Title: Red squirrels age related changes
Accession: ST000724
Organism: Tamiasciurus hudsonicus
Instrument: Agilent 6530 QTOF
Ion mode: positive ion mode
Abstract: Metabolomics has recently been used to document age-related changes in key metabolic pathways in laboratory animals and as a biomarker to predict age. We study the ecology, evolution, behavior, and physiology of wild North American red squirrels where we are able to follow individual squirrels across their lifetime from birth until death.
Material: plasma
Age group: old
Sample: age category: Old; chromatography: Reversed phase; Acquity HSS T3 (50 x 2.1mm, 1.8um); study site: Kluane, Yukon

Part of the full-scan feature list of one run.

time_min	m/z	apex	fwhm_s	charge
22.88	903.558	5.4e3	16	-
22.88	793.552	4.8e3	4	-
22.88	341.204	4.1e3	3	-
22.88	646.412	3.8e3	9	-
22.88	780.487	3.6e3	5	1
22.88	800.508	3.4e3	4	-
22.89	714.451	1.9e4	7	-
22.89	284.295	8.3e3	3	-
22.89	942.561	5.6e3	12	-
22.89	766.502	4.0e3	4	-
22.89	778.496	3.7e3	4	-
22.89	416.229	3.1e3	2	-
22.89	905.743	3.1e3	12	-
22.89	307.265	2.9e3	4	-
22.90	431.311	1.5e4	2	-
22.90	569.383	9.9e3	5	1
22.90	668.448	8.8e3	2	-
22.90	363.705	4.9e3	4	-
22.90	438.768	4.6e3	10	-
22.90	586.380	3.7e3	6	-
22.90	782.509	3.6e3	7	-
22.91	434.249	4.9e3	8	-
22.91	409.328	3.9e3	3	-
22.91	891.036	3.5e3	4	-
22.92	446.762	1.2e4	4	2
22.92	692.469	5.9e3	6	-
22.92	454.756	3.8e3	11	2
22.92	883.043	3.0e3	5	-
22.92	466.763	3.0e3	10	2
22.92	889.032	2.8e3	3	-
22.93	445.769	8.9e3	5	2
22.93	455.757	6.1e3	13	2
22.93	443.755	5.3e3	12	2
22.93	932.568	5.3e3	5	1
22.93	874.041	4.0e3	3	-
22.93	443.259	3.7e3	5	-
22.93	456.259	3.3e3	10	-
22.93	746.487	7.6e3	7	1
22.93	465.762	4.5e3	21	2
22.93	882.035	3.1e3	20	-
22.93	881.035	3.0e3	2	-
22.93	884.043	2.9e3	8	1
22.94	436.760	4.7e3	4	-
22.94	870.030	3.5e3	13	-
22.94	861.033	3.2e3	7	1
22.95	862.572	1.8e4	4	-
22.95	786.526	1.4e4	6	1
22.95	567.370	1.1e4	6	1
22.95	768.482	6.3e3	4	1
22.95	776.530	5.7e3	4	1
22.95	942.568	4.9e3	6	-
22.95	742.470	4.9e3	7	1
22.95	427.259	3.4e3	8	-
22.95	561.387	3.3e3	3	-
22.95	850.014	3.1e3	5	-
22.95	867.033	2.8e3	20	-
22.96	884.562	1.8e4	3	-
22.96	849.583	1.7e4	6	-
22.96	339.183	1.5e4	4	1
22.96	866.555	1.4e4	4	-
22.96	704.482	1.2e4	6	1
22.96	364.207	9.9e3	4	-
22.96	362.235	8.0e3	3	-
22.96	378.205	7.7e3	4	1
22.96	604.467	7.5e3	3	-
22.96	706.492	6.1e3	3	-
22.96	339.283	5.9e3	4	-
22.96	740.456	5.9e3	4	-
22.96	384.205	4.4e3	4	-
22.96	800.523	4.3e3	4	-
22.96	799.513	4.3e3	8	-
22.96	686.448	4.2e3	4	-
22.96	545.384	4.0e3	6	-
22.96	717.467	4.0e3	2	-
22.96	925.562	3.7e3	7	-
22.96	941.555	3.5e3	15	-
22.96	758.511	3.4e3	6	-
22.96	707.482	3.3e3	4	-
22.96	889.022	3.3e3	4	-
22.96	547.376	3.3e3	3	-
22.96	893.039	3.1e3	6	-
22.96	708.466	2.8e3	5	-
22.97	842.549	1.7e4	7	-
22.97	283.262	1.6e4	3	-
22.97	381.292	8.4e3	3	-
22.97	775.524	5.6e3	4	-
22.97	616.394	5.3e3	2	-
22.97	802.536	5.2e3	7	1
22.97	365.209	4.4e3	3	-
22.97	337.181	3.9e3	5	-
22.97	739.469	3.7e3	8	-
22.97	471.361	3.6e3	3	-
22.97	826.017	3.4e3	3	-
22.97	368.204	3.3e3	4	-
22.97	265.252	3.3e3	3	-
22.97	770.498	3.3e3	5	1
22.97	515.390	3.1e3	3	-
22.97	647.457	3.1e3	3	-
22.97	559.418	2.9e3	2	-
22.97	941.565	2.9e3	8	-
22.98	796.518	1.0e4	4	1
22.98	594.409	4.2e3	3	-
22.98	367.214	3.7e3	5	-
22.98	860.027	3.5e3	9	1
22.98	868.030	3.2e3	19	-
22.98	847.014	3.2e3	7	-
22.98	730.479	3.0e3	4	-
22.98	574.384	1.3e4	3	1
22.98	818.027	3.0e3	2	-
22.99	423.750	6.3e3	3	-
22.99	431.740	3.8e3	5	-
22.99	869.028	3.4e3	13	-
22.99	849.015	3.3e3	12	1
22.99	784.517	2.9e3	7	-
23.00	425.748	6.3e3	8	2
23.00	872.034	3.3e3	19	-
23.00	903.725	3.1e3	22	-
23.00	458.273	2.9e3	9	-
23.01	293.247	1.6e4	3	1
23.01	738.468	1.2e4	6	1
23.01	442.754	4.0e3	6	-
23.01	885.036	2.8e3	15	1
23.02	660.424	1.2e4	3	1
23.02	827.530	8.4e3	10	-
23.02	449.772	5.6e3	8	2
23.02	819.575	5.4e3	8	-
23.02	682.411	4.0e3	3	-
23.02	445.755	3.1e3	5	2
23.02	884.030	2.8e3	10	-
23.03	435.757	1.0e4	6	2
23.03	805.551	6.7e3	5	-
23.03	458.762	4.5e3	15	-
23.03	873.031	3.9e3	10	-
23.03	578.414	6.0e3	4	-
23.04	885.564	7.7e3	10	-
23.04	423.744	6.9e3	4	2
23.04	457.762	6.1e3	12	-
23.04	415.756	4.8e3	4	-
23.04	424.743	4.7e3	7	2
23.04	672.434	3.8e3	3	-
23.04	449.276	3.2e3	9	-
23.05	866.601	1.9e4	8	1
23.05	740.489	8.5e3	6	1
23.05	800.547	6.6e3	8	1
23.05	650.425	5.1e3	3	2
23.05	409.234	3.8e3	3	-
23.05	902.708	3.5e3	6	-
23.05	383.719	2.9e3	5	-
23.06	606.396	6.4e3	3	-
23.06	809.535	6.4e3	4	2
23.06	628.410	5.1e3	3	2
23.06	369.157	4.7e3	3	-
23.06	708.480	4.0e3	3	-
23.06	182.968	3.6e3	9	-
23.06	452.776	3.4e3	4	2
23.06	603.914	3.1e3	2	2
23.06	830.014	2.9e3	11	-
23.07	584.382	6.8e3	4	2
23.07	562.370	6.4e3	4	2
23.07	559.889	3.2e3	3	-
23.07	581.902	2.9e3	3	2
23.08	540.358	5.5e3	3	-
23.08	518.342	5.2e3	3	2
23.08	435.252	4.0e3	11	-
23.08	843.030	4.0e3	7	1
23.08	809.025	3.9e3	4	-
23.08	818.013	3.2e3	7	1
23.08	269.249	3.2e3	3	-
23.09	478.330	1.6e4	7	1
23.09	367.142	7.7e3	6	-
23.09	969.669	6.4e3	3	1
23.09	852.031	5.1e3	13	1
23.09	842.027	3.8e3	12	-
23.09	839.030	3.7e3	3	1
23.09	456.763	1.1e4	19	2
23.09	925.637	7.6e3	2	-
23.09	851.024	5.6e3	11	-
23.09	421.742	4.0e3	4	-
23.09	347.290	3.7e3	3	-
23.09	756.493	3.3e3	6	1
23.09	452.784	3.1e3	3	-
23.09	452.300	2.9e3	2	-
23.10	881.584	1.9e4	2	-
23.10	808.019	4.4e3	5	-
23.10	742.510	4.2e3	6	-
23.10	458.265	3.3e3	12	-
23.10	874.035	3.2e3	10	-
23.11	427.764	1.1e4	7	2
23.11	793.569	9.3e3	8	-
23.11	435.750	6.8e3	7	-
23.11	802.550	4.3e3	8	-
23.11	416.756	3.7e3	6	-
23.12	776.548	9.1e3	5	1
23.12	705.512	6.4e3	3	1
23.12	749.535	6.1e3	4	-
23.13	365.247	9.0e3	3	1
23.13	343.264	8.3e3	3	-
23.13	436.758	5.6e3	10	2
23.13	661.485	5.4e3	3	1
23.13	821.021	4.1e3	4	1
23.13	445.284	3.0e3	3	-
23.14	852.558	1.4e4	9	-
23.14	391.284	7.4e3	3	-
23.14	617.460	5.0e3	3	-
23.14	760.551	4.5e3	6	1
23.14	436.253	3.4e3	6	-
23.14	413.268	1.9e4	3	-
23.14	780.552	1.2e4	5	1
23.14	573.434	4.8e3	3	-
23.14	529.407	4.4e3	2	-
23.14	834.027	3.7e3	14	-
23.14	865.039	3.4e3	18	-
23.14	836.041	2.8e3	5	-
23.15	426.757	1.8e4	6	2
23.15	418.756	7.0e3	5	2
23.15	855.030	5.5e3	9	1
23.15	876.036	4.7e3	11	-
23.15	504.346	4.3e3	7	-
23.16	447.762	1.7e4	9	2
23.16	926.571	3.8e3	4	-
23.16	875.030	3.8e3	7	-
23.16	877.027	3.5e3	11	-
23.16	909.554	3.3e3	7	-
23.16	923.572	3.2e3	5	-
23.16	864.035	2.8e3	15	-
23.17	287.237	1.4e4	3	1
23.17	179.109	1.4e4	3	2
23.17	884.579	9.9e3	9	-
23.17	336.290	8.7e3	3	-
23.17	903.574	3.7e3	6	-
23.17	911.558	3.5e3	9	-
23.18	383.332	9.5e3	4	1
23.18	906.585	8.6e3	4	-
23.18	416.758	5.4e3	3	-
23.18	401.341	4.5e3	6	-
23.18	853.716	3.3e3	6	-
23.18	918.549	2.8e3	9	1
23.19	804.572	1.9e4	5	1
23.19	826.556	1.5e4	4	-
23.19	877.715	1.2e4	5	-
23.19	671.575	9.9e3	6	1
23.19	770.532	9.3e3	7	1
23.19	448.767	8.8e3	15	2
23.19	902.723	7.6e3	7	1
23.19	794.546	7.6e3	13	1
23.19	450.768	4.8e3	5	2
23.19	807.557	3.8e3	8	-
23.19	897.754	3.5e3	11	-
23.19	784.557	3.1e3	6	1
23.19	905.742	2.8e3	16	-
23.19	440.372	6.3e3	3	-
23.19	891.590	5.6e3	4	-
23.19	905.572	3.7e3	4	-
23.19	458.764	3.4e3	3	-
23.19	915.536	3.4e3	4	1
23.19	451.773	2.8e3	6	2
23.20	861.592	1.5e4	4	-
23.20	187.622	7.5e3	2	-
23.20	317.245	7.5e3	3	-
23.20	446.757	3.3e3	12	2
23.21	263.237	1.3e4	3	1
23.21	445.757	4.9e3	3	-
23.21	397.272	3.5e3	3	-
23.21	438.758	3.3e3	9	2
23.21	866.044	3.3e3	9	1
23.21	854.049	3.2e3	5	-
23.21	245.226	3.2e3	3	-
23.22	436.768	1.9e4	4	2
23.22	843.569	9.8e3	17	-
23.22	438.265	3.0e3	6	-
23.23	824.554	1.8e4	8	1
23.23	832.043	7.9e3	4	-
23.24	382.227	7.6e3	3	-
23.24	323.227	7.2e3	4	-
23.24	824.042	5.8e3	6	-
23.24	833.035	3.9e3	12	-
23.24	421.257	3.0e3	4	-
23.24	422.261	2.8e3	7	-
23.24	414.756	1.8e4	5	2
23.24	809.533	1.2e4	4	2
23.24	364.713	7.2e3	4	-
23.24	364.253	5.4e3	4	-
23.24	547.886	3.8e3	3	2
23.25	423.745	4.1e3	6	-
23.25	344.698	4.0e3	5	2
23.25	811.026	3.8e3	4	-
23.26	802.031	7.7e3	4	1
23.26	421.763	4.9e3	8	-
23.26	378.780	4.2e3	5	2
23.26	759.547	3.4e3	9	-
23.26	479.341	3.1e3	9	-
23.27	407.751	6.6e3	3	-
23.27	794.033	3.0e3	4	-
23.28	869.517	3.9e3	3	-
23.28	823.031	3.8e3	13	-
23.28	805.554	3.1e3	4	-
23.28	816.040	3.0e3	15	-
23.29	889.570	3.0e3	7	-
23.29	825.033	2.9e3	14	-
23.29	876.585	1.1e4	7	-
23.29	831.562	4.8e3	7	-
23.29	855.738	2.9e3	5	-
23.29	786.557	2.8e3	4	1
23.30	360.324	1.8e4	3	1
23.30	436.759	9.3e3	5	2
23.30	377.721	4.7e3	4	-
23.30	434.766	3.7e3	5	-
23.31	860.566	1.7e4	3	1
23.31	580.434	1.6e4	4	1
23.31	780.550	8.4e3	4	1
23.31	438.755	5.2e3	4	-
23.31	835.033	5.1e3	10	-
23.31	602.419	4.1e3	4	-
23.31	504.346	3.2e3	6	-
23.31	408.246	2.9e3	5	-
23.32	437.757	7.0e3	6	2
23.32	857.036	4.1e3	11	-
23.32	847.042	3.0e3	11	-
23.33	837.048	8.2e3	7	1
23.33	437.762	7.2e3	9	2
23.33	628.935	4.2e3	3	2
23.33	869.555	3.2e3	4	-
23.33	912.550	3.0e3	8	-
23.33	895.537	3.0e3	15	-
23.34	845.566	6.2e3	12	-
23.34	438.761	4.6e3	5	2
23.34	913.517	4.3e3	4	1
23.34	386.778	3.3e3	4	-
23.34	866.040	3.0e3	9	-
23.34	803.575	7.0e3	9	-
23.34	420.267	5.9e3	6	-
23.34	429.768	4.8e3	14	-
23.34	829.053	3.7e3	7	-
23.35	367.261	9.9e3	3	1
23.35	345.279	8.8e3	3	1
23.35	815.035	5.6e3	4	-
23.35	708.459	4.2e3	4	2
23.35	420.762	4.0e3	7	-
23.36	860.585	1.5e4	10	1
23.36	828.045	4.1e3	11	-
23.36	628.431	2.8e3	4	-
23.37	321.279	1.2e4	3	1
23.37	836.043	7.9e3	10	-
23.37	664.438	6.1e3	4	2
23.37	507.363	5.7e3	10	-
23.37	430.768	5.2e3	8	-
23.37	900.563	5.2e3	6	-
23.37	686.450	4.7e3	3	2
23.37	846.041	3.4e3	9	-
23.37	858.041	3.3e3	14	1
23.37	865.041	3.2e3	10	-
23.37	849.044	3.1e3	18	-
23.37	845.034	3.0e3	7	-
23.38	877.705	1.1e4	3	-
23.38	435.754	5.0e3	14	2
23.38	449.766	3.7e3	13	-
23.38	848.042	3.2e3	17	-
23.38	448.266	2.8e3	4	-
23.39	642.424	7.6e3	3	2
23.39	620.912	5.9e3	4	-
23.39	155.114	4.1e3	3	-
23.39	771.561	3.3e3	4	-
23.39	639.942	3.0e3	4	2
23.39	175.623	1.3e4	3	2
23.39	598.399	9.6e3	4	2
23.39	595.917	4.0e3	3	2
23.39	618.429	3.1e3	3	-
23.39	830.051	2.9e3	10	-
23.40	807.564	4.7e3	13	-
23.40	417.752	3.8e3	10	-
23.40	573.905	3.5e3	4	2
23.40	826.033	3.5e3	6	-
23.40	758.561	2.9e3	7	-
23.41	576.386	9.1e3	4	2
23.41	814.033	7.9e3	7	-
23.41	827.039	4.2e3	16	-
23.41	792.021	2.8e3	8	1
23.42	554.374	9.2e3	3	2
23.42	351.148	6.2e3	8	-
23.42	551.895	4.9e3	3	2
23.42	413.753	4.7e3	5	2
23.42	479.333	3.6e3	15	-
23.43	788.579	1.9e4	5	1
23.43	810.564	1.3e4	6	1
23.43	532.361	8.5e3	4	2
23.43	900.547	4.8e3	4	-
23.43	353.145	3.2e3	6	-
23.44	510.346	9.2e3	2	2
23.44	997.700	7.2e3	3	1
23.44	529.882	3.4e3	4	2
23.44	508.367	2.8e3	5	-
23.44	909.644	9.5e3	3	-
23.44	488.333	9.0e3	3	2
23.44	849.577	6.9e3	11	-
23.44	870.576	6.1e3	16	1
23.44	485.852	3.7e3	2	-
23.44	407.764	3.0e3	9	2
23.45	440.771	9.8e3	4	-
23.45	953.679	7.9e3	4	1
23.45	466.821	3.9e3	2	-
